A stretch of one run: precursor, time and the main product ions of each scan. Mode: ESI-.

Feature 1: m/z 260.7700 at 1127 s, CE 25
125.0954 0.13
126.9031 1.00
187.0958 0.39
222.8403 0.04
260.7701 0.88

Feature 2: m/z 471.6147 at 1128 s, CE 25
97.0642 0.09
126.9032 0.05
159.0639 0.05
215.0904 0.03
233.1012 0.05
255.2306 0.10
304.7556 0.02
314.7674 0.02
344.6621 0.03
344.7108 1.00

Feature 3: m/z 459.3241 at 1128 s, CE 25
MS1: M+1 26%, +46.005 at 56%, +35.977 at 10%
109.8688 0.02
126.9035 0.02
222.8477 0.03
227.8468 0.06
262.9647 0.02
265.1465 0.10
323.1051 0.05
459.3246 1.00

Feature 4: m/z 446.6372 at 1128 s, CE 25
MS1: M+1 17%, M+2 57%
77.5830 0.03
126.9029 0.51
131.5186 0.04
148.2633 0.03
149.2854 0.03
230.4807 0.04
431.0119 0.04
446.6371 1.00

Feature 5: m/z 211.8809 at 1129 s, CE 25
126.9032 1.00
211.8808 0.22

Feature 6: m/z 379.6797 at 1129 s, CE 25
126.9032 0.07
174.9517 0.01
228.8917 0.03
252.7759 1.00
379.6797 0.04

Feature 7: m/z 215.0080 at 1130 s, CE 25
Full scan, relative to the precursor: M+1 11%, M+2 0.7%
214.9587 0.01
214.9691 0.01
215.0079 1.00

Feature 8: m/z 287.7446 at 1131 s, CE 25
110.9360 0.01
160.8402 1.00
287.7442 0.04

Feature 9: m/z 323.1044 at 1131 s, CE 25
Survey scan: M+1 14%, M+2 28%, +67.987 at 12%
84.0653 0.02
86.0652 0.02
102.9543 0.02
126.9031 0.03
254.9194 0.02
263.8863 0.03
264.8937 0.03
265.1460 1.00
265.1699 0.02
323.1034 0.08

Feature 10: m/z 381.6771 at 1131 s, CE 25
110.9345 0.04
119.9450 0.03
126.9031 0.29
195.7827 0.03
254.7729 1.00
254.8018 0.06
265.1456 0.05
321.3115 0.03

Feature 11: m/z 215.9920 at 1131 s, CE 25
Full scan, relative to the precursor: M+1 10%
125.8714 0.06
144.0070 0.02
157.8611 0.06
215.9919 1.00

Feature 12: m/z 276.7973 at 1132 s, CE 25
92.9261 0.01
126.9032 0.38
276.7972 1.00

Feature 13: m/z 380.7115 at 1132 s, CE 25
92.0239 0.01
126.9032 1.00
186.8590 0.02
253.7763 0.03
260.8416 0.01
276.8999 0.02
345.2516 0.01
380.7117 0.59

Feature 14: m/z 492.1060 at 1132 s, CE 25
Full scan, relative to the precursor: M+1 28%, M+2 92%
144.9033 0.02
207.0217 0.02
216.8371 0.02
220.8516 0.21
221.1501 0.02
456.1297 1.00
492.1056 0.41

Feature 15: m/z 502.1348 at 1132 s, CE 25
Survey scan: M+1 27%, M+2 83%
220.8517 0.26
229.9333 0.05
258.9008 0.03
313.0175 0.03
456.1296 1.00

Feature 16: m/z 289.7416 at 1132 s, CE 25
110.9339 0.02
162.8372 1.00
177.9111 0.11
221.9007 0.04
243.9256 0.02
289.7425 0.05

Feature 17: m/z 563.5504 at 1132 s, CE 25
96.4807 0.03
126.1459 0.03
126.2105 0.04
436.6459 1.00
490.0287 0.03

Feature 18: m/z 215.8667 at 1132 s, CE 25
125.8714 0.92
144.0072 0.36
157.8612 1.00

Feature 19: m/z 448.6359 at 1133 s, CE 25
99.3470 0.03
126.9032 0.58
142.4852 0.04
341.7932 0.04
448.6359 1.00

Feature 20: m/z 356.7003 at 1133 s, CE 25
126.9033 0.76
222.8485 0.05
263.1757 0.05
310.9041 0.20
314.7865 0.06
356.7000 1.00

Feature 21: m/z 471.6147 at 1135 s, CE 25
97.0641 0.14
110.9312 0.02
113.0226 0.03
126.9034 0.05
137.9467 0.02
144.8958 0.02
154.0401 0.02
159.0650 0.06
164.1703 0.02
215.0917 0.03
233.1004 0.05
255.2313 0.12
344.7112 1.00
344.7599 0.03
411.1205 0.02

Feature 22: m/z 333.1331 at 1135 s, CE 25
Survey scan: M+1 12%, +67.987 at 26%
111.0881 0.02
126.9030 0.04
265.1122 0.02
265.1460 1.00
265.1794 0.03
308.8684 0.01

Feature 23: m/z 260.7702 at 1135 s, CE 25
102.0350 0.03
125.0952 0.13
126.9032 1.00
187.0958 0.32
260.7699 0.77

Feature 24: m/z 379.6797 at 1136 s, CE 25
126.9030 0.06
138.8169 0.02
144.8980 0.02
175.7913 0.02
252.7757 1.00
291.2754 0.02
379.6799 0.05

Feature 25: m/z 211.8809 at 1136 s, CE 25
126.9031 1.00
211.8806 0.23

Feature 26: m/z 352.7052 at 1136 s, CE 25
126.9032 0.68
146.9367 0.06
168.0443 0.02
267.1460 0.02
352.7052 1.00

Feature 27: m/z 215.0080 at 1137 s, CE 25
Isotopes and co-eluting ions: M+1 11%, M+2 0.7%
214.9594 0.01
214.9686 0.01
215.0078 1.00
215.0570 0.01
215.1266 0.01

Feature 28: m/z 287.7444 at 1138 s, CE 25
160.8402 1.00
287.7448 0.04

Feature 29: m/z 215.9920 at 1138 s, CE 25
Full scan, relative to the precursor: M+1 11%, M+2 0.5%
125.8714 0.05
144.0073 0.02
157.8613 0.05
215.9918 1.00

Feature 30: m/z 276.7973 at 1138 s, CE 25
92.9261 0.01
126.9032 0.40
202.9384 0.01
204.9379 0.01
208.9547 0.01
276.7973 1.00

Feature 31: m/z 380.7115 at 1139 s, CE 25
119.0797 0.01
126.9032 1.00
131.0952 0.01
186.8580 0.02
253.7753 0.01
291.3181 0.01
334.7411 0.02
380.7118 0.65

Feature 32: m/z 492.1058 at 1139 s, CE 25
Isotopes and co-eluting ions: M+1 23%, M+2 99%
110.9368 0.03
184.8742 0.02
211.7665 0.02
217.8645 0.03
220.8511 0.21
333.2586 0.02
454.1299 0.02
456.1290 1.00
465.5181 0.02
492.1058 0.43

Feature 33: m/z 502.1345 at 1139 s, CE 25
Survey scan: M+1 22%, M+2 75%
105.9661 0.05
126.9039 0.07
220.8517 0.21
265.8357 0.05
357.0120 0.05
360.0777 0.06
456.1289 1.00

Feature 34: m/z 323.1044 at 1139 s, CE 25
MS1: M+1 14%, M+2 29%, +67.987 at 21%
126.9038 0.04
144.8889 0.03
146.1547 0.02
210.8147 0.02
229.9348 0.03
263.8871 0.02
265.1224 0.01
265.1460 1.00
265.1785 0.03
323.1038 0.12

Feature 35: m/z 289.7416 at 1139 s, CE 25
162.8372 1.00
177.9113 0.10
215.1271 0.02
218.2424 0.01
221.8999 0.03
289.7414 0.05

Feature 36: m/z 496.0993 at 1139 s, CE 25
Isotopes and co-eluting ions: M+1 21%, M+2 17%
77.9531 0.07
79.0370 0.08
126.9030 0.25
217.8143 0.08
222.8479 0.18
224.8444 0.20
281.2302 0.08
361.6739 0.08
401.7201 0.08
458.1274 1.00
460.1235 0.86
496.1015 0.96

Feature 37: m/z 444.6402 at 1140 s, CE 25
91.0015 0.04
104.9516 0.04
124.0727 0.04
126.9032 1.00
162.8363 0.04
225.1836 0.04
231.0799 0.05
298.2627 0.05
415.3918 0.04

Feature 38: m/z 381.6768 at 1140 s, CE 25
126.9032 0.19
147.0073 0.02
227.0409 0.08
254.7728 1.00
265.1456 0.05
381.6759 0.03

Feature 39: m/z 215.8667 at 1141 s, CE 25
125.8714 0.84
144.0073 0.34
157.8612 1.00

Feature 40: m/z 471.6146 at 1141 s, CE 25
97.0639 0.08
113.0223 0.03
126.9032 0.05
144.8748 0.02
159.0642 0.04
187.0951 0.02
215.0903 0.04
230.8553 0.02
233.1011 0.04
255.2314 0.08
264.0245 0.01
344.6623 0.03
344.7110 1.00
344.7468 0.02

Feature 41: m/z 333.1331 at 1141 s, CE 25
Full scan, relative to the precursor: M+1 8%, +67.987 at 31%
96.0333 0.01
126.9035 0.05
196.9568 0.02
252.8059 0.02
265.1127 0.03
265.1460 1.00
265.1794 0.03

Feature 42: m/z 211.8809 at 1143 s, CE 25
126.9032 1.00
161.8551 0.01
211.8807 0.23

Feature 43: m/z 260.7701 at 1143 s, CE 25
125.0956 0.09
126.9032 1.00
144.8789 0.03
187.0960 0.24
260.7701 0.72

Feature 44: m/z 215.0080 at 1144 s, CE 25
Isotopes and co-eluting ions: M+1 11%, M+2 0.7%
214.9590 0.01
215.0078 1.00
215.0561 0.01
215.1268 0.01

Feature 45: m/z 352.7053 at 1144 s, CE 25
83.8951 0.02
126.9031 0.69
146.9367 0.07
237.1100 0.02
267.1417 0.03
341.2077 0.02
352.7050 1.00

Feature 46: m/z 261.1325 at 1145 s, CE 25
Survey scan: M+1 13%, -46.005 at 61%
98.0158 0.03
125.0952 0.35
126.9032 1.00
131.0667 0.03
187.0956 0.68
261.1330 0.37

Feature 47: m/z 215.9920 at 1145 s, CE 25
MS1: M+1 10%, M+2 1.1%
125.8714 0.06
144.0071 0.02
157.8612 0.06
215.9913 1.00

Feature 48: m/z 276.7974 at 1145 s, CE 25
92.9259 0.01
126.9031 0.37
276.7972 1.00

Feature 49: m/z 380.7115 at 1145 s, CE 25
93.8773 0.01
126.9031 1.00
136.1076 0.01
149.1295 0.01
184.8620 0.01
253.7747 0.02
273.0897 0.01
380.7115 0.59

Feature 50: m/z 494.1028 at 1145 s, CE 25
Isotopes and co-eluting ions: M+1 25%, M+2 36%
110.9260 0.02
126.0819 0.02
126.9029 0.03
193.8799 0.03
204.8368 0.03
220.8515 0.11
221.8993 0.05
222.8479 0.20
370.3953 0.03
456.1297 0.41
458.1264 1.00
494.1029 0.58

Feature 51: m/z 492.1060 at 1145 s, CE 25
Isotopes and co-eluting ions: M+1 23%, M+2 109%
76.1065 0.02
85.9499 0.02
110.9341 0.03
120.8959 0.02
220.8515 0.23
228.9422 0.03
313.1251 0.02
358.6784 0.02
456.1289 1.00
492.1053 0.41

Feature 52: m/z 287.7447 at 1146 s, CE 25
82.0002 0.01
160.8180 0.02
160.8402 1.00
287.7449 0.05

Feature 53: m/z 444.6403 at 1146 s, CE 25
113.0225 0.04
126.9032 1.00
160.8404 0.04
231.0906 0.03
281.0638 0.03

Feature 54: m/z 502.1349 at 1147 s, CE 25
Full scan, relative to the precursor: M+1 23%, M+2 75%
220.8516 0.20
228.8740 0.08
456.1284 1.00

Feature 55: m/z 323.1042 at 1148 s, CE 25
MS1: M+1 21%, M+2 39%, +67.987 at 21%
102.0018 0.02
126.9031 0.02
144.8784 0.02
151.9616 0.02
229.9161 0.02
265.1131 0.03
265.1460 1.00
323.1048 0.09

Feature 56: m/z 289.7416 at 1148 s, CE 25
162.8373 1.00
177.9112 0.10
195.9573 0.01
215.1269 0.03
221.9017 0.04
251.2676 0.02
253.1931 0.02
289.7409 0.03

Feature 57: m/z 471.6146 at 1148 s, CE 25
97.0641 0.08
126.9035 0.03
159.0646 0.04
215.0897 0.03
229.1804 0.03
233.1016 0.04
255.2299 0.08
265.0984 0.02
339.7867 0.02
344.6627 0.04
344.7106 1.00
344.7819 0.02

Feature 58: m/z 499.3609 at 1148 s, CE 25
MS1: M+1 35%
118.9997 0.06
125.0954 0.88
126.9033 0.11
187.0955 0.47
214.9594 0.06
227.0307 0.14
227.0524 0.06
243.1217 0.43
255.2311 1.00
261.1035 0.08
261.1318 0.46
461.1287 0.09
465.6905 0.05
499.3617 0.45

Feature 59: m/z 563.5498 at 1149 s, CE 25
102.0341 0.78
144.8927 0.98
219.1317 0.75
227.0966 0.85
278.1786 0.99
547.5067 0.85
550.8817 0.87
563.5508 1.00

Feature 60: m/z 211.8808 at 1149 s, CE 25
126.9032 1.00
129.8654 0.01
211.8808 0.23

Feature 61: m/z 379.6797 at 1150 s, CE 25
126.9030 0.10
231.8079 0.02
252.7758 1.00
311.1644 0.03
379.6793 0.07

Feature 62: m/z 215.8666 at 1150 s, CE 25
125.8714 0.77
144.0073 0.32
157.8613 1.00

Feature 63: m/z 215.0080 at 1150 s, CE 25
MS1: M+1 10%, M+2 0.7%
214.9588 0.01
214.9689 0.01
215.0079 1.00
215.0563 0.01

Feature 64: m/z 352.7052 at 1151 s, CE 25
122.1234 0.02
126.9032 0.76
146.9373 0.05
184.1966 0.02
218.8659 0.03
229.8607 0.02
267.1402 0.02
275.9232 0.02
352.7052 1.00

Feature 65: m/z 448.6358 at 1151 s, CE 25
126.9032 1.00
215.9678 0.10
322.9191 0.10

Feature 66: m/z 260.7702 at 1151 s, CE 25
125.0953 0.09
126.9032 1.00
187.0957 0.28
243.2126 0.03
260.7701 0.77

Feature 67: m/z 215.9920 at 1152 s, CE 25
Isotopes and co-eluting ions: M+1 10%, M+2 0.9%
125.8715 0.06
144.0072 0.02
157.8612 0.06
215.9915 1.00

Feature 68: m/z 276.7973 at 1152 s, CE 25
92.9264 0.02
126.9032 0.38
204.9386 0.01
209.0770 0.01
276.7972 1.00

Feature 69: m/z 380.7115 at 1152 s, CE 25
126.9032 1.00
344.3120 0.01
380.7117 0.60

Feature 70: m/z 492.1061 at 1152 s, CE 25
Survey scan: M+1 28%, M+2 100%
171.0340 0.02
217.8659 0.02
220.8507 0.18
228.9325 0.04
331.4077 0.02
383.0932 0.03
456.1291 1.00
492.1057 0.43

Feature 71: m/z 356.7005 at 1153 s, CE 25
93.0732 0.04
104.0876 0.04
126.9033 0.74
195.2076 0.04
213.1758 0.04
217.2299 0.04
219.0348 0.04
229.2748 0.04
241.2694 0.04
261.7477 0.04
310.9039 0.19
356.7002 1.00

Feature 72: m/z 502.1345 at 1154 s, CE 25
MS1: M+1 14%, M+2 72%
110.9258 0.06
220.8515 0.20
412.8873 0.05
456.1292 1.00

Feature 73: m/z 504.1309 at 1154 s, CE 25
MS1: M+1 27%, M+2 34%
110.9302 0.04
112.9840 0.04
124.0838 0.03
187.9391 0.03
222.8472 0.20
231.9299 0.13
290.7460 0.04
299.9169 0.05
367.8997 0.04
458.1263 1.00

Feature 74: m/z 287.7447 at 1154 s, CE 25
103.6413 0.02
108.7151 0.02
160.8403 1.00
227.3813 0.06
287.7451 0.05

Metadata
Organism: Mus musculus
Acquired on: Thermo Q Exactive Plus Orbitrap
Genotype: LBP overexpression knock-in (LBP KI/KI)
Time: 16 weeks
Treatment: normal diet
Method: negative mode, reversed phase C18
Material: liver
Sample: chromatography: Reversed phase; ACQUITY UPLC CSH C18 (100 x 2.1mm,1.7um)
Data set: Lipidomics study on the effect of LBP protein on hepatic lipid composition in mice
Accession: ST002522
